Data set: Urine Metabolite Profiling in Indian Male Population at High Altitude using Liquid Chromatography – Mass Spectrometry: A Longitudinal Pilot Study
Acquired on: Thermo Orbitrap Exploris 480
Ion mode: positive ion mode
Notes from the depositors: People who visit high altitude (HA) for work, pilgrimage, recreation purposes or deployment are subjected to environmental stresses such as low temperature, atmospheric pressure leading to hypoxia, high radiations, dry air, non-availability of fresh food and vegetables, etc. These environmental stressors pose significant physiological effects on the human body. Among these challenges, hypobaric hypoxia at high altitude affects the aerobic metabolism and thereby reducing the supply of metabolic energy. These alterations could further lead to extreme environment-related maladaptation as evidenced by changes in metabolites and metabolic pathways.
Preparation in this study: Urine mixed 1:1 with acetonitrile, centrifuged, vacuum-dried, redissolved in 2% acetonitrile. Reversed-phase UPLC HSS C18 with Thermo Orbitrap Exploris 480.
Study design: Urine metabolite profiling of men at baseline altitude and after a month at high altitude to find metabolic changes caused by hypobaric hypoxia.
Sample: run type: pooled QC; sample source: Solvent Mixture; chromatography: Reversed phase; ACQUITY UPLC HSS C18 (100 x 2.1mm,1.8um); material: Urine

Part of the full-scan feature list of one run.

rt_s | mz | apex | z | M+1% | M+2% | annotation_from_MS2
656 | 102.1278 | 9.6e7 | 1 | 7 | - |
665 | 114.0663 | 2.9e7 | - | - | - |
672 | 102.1279 | 8.8e7 | - | - | - |
673 | 102.1278 | 7.9e7 | - | - | - |
673 | 114.0664 | 2.3e7 | - | - | - |
677 | 102.1278 | 8.4e7 | - | - | - |
680 | 102.1279 | 8.6e7 | - | - | - |
680 | 114.0663 | 2.4e7 | - | - | - |
682 | 102.1278 | 8.4e7 | - | - | - |
690 | 102.1278 | 8.9e7 | 1 | 0 | - |
693 | 114.0663 | 2.2e7 | - | - | - |
698 | 114.0663 | 2.0e7 | - | - | - |
712 | 102.1278 | 7.9e7 | - | - | - |
718 | 102.1279 | 7.2e7 | 1 | 8 | - |
726 | 102.1278 | 7.6e7 | - | - | - | C6H16N+
730 | 102.1278 | 7.6e7 | - | - | - |
734 | 685.4364 | 1.8e7 | 1 | 46 | 12 |
735 | 102.1278 | 7.3e7 | - | - | - |
744 | 102.1279 | 7.0e7 | - | - | - |
747 | 102.1279 | 7.1e7 | - | - | - |
752 | 102.1279 | 7.7e7 | - | - | - |
759 | 102.1279 | 7.2e7 | - | - | - |
769 | 102.1278 | 6.7e7 | - | - | - |
777 | 102.1279 | 7.2e7 | - | - | - |
791 | 102.1279 | 6.7e7 | - | - | - |
798 | 102.1278 | 6.8e7 | - | - | - |
801 | 102.1278 | 6.2e7 | - | - | - |
802 | 470.3696 | 1.0e8 | 1 | 25 | 4 |
802 | 514.3958 | 9.4e7 | 1 | 26 | 4 | C25H56NO9+
802 | 426.3434 | 9.1e7 | 1 | 21 | 3 |
802 | 558.4220 | 7.4e7 | 1 | 28 | 6 |
802 | 484.3854 | 5.5e7 | 1 | 29 | 4 |
802 | 602.4483 | 5.4e7 | 1 | 33 | 8 |
802 | 528.4115 | 5.1e7 | 1 | 28 | 5 |
802 | 498.4010 | 5.1e7 | 1 | 28 | 4 |
802 | 382.3171 | 4.9e7 | 1 | 23 | 2 |
802 | 542.4273 | 4.7e7 | 1 | 32 | 5 |
802 | 440.3591 | 4.7e7 | 1 | 24 | 4 |
802 | 454.3748 | 4.4e7 | 1 | 25 | 4 |
802 | 387.2725 | 4.3e7 | 1 | 21 | - |
802 | 572.4377 | 4.0e7 | 1 | 31 | 8 |
802 | 586.4533 | 3.4e7 | 1 | 32 | 7 |
802 | 431.2988 | 3.3e7 | 1 | 24 | - |
802 | 646.4743 | 3.3e7 | 1 | 35 | 9 |
802 | 616.4638 | 2.8e7 | 1 | 41 | 7 |
802 | 396.3328 | 2.7e7 | 1 | 22 | - |
802 | 410.3485 | 2.6e7 | 1 | 26 | 2 |
802 | 630.4794 | 2.5e7 | 1 | 40 | 8 |
802 | 343.2461 | 2.4e7 | 1 | 21 | - |
802 | 401.2882 | 2.3e7 | 1 | 23 | - |
802 | 690.5006 | 2.1e7 | 1 | 40 | 8 |
802 | 415.3039 | 2.0e7 | 1 | 27 | - |
802 | 475.3250 | 2.0e7 | 1 | 24 | - |
802 | 519.3512 | 1.9e7 | 1 | 23 | - |
802 | 321.2641 | 1.8e7 | 1 | 22 | - |
802 | 445.3145 | 1.8e7 | 1 | 24 | - |
802 | 459.3301 | 1.8e7 | 1 | 25 | - |
807 | 102.1279 | 7.0e7 | - | - | - |
816 | 102.1278 | 6.7e7 | - | - | - |
820 | 102.1278 | 6.4e7 | - | - | - |
828 | 102.1278 | 6.6e7 | - | - | - |
835 | 102.1279 | 6.3e7 | - | - | - |
843 | 102.1279 | 6.2e7 | - | - | - |
846 | 124.0871 | 3.4e7 | 1 | 6 | - |
846 | 113.9638 | 2.5e7 | 1 | 8 | 27 |
846 | 144.9824 | 2.0e7 | - | - | - |
846 | 110.0202 | 6.1e7 | - | - | - |
846 | 154.9905 | 5.5e7 | 1 | 3 | 7 |
846 | 111.0204 | 5.1e7 | - | - | - |
846 | 141.9589 | 4.8e7 | 1 | 3 | - |
846 | 182.9855 | 4.5e7 | 1 | 5 | 38 |
846 | 139.9881 | 3.0e7 | 1 | 5 | 39 |
846 | 114.0664 | 2.4e7 | - | - | - |
846 | 112.0181 | 2.1e7 | - | - | - |
846 | 125.9865 | 2.0e7 | - | - | - |
846 | 287.8894 | 2.0e7 | 1 | 4 | 29 |
846 | 201.9914 | 1.9e7 | 1 | 4 | - |
848 | 114.0664 | 2.7e7 | - | - | - |
851 | 102.1279 | 6.4e7 | - | - | - | C6H16N+
855 | 114.0664 | 2.1e7 | - | - | - |
857 | 102.1278 | 9.7e7 | 1 | 7 | - | C6H16N+
865 | 102.1278 | 9.9e7 | - | - | - |
866 | 114.0663 | 4.0e7 | - | - | - |
870 | 102.1278 | 7.4e7 | - | - | - |
875 | 114.0663 | 5.7e7 | - | - | - |
879 | 102.1279 | 6.7e7 | - | - | - |
881 | 102.1278 | 6.5e7 | - | - | - |
891 | 114.0663 | 6.8e7 | - | - | - |
898 | 102.1279 | 6.5e7 | - | - | - |
902 | 114.0663 | 7.1e7 | 1 | 4 | - |
905 | 114.0664 | 7.0e7 | - | - | - |
906 | 102.1278 | 6.1e7 | - | - | - |
909 | 114.0663 | 7.5e7 | - | - | - |
911 | 114.0664 | 6.9e7 | - | - | - |
911 | 102.1279 | 5.5e7 | - | - | - |
920 | 102.1278 | 6.1e7 | 1 | 0 | - |
923 | 114.0663 | 7.3e7 | - | - | - |
932 | 102.1279 | 5.9e7 | - | - | - |
936 | 102.1279 | 6.0e7 | - | - | - |
938 | 102.1278 | 6.0e7 | - | - | - |
943 | 102.1279 | 5.1e7 | - | - | - |
946 | 114.0663 | 6.5e7 | - | - | - |
948 | 102.1278 | 7.2e7 | - | - | - |
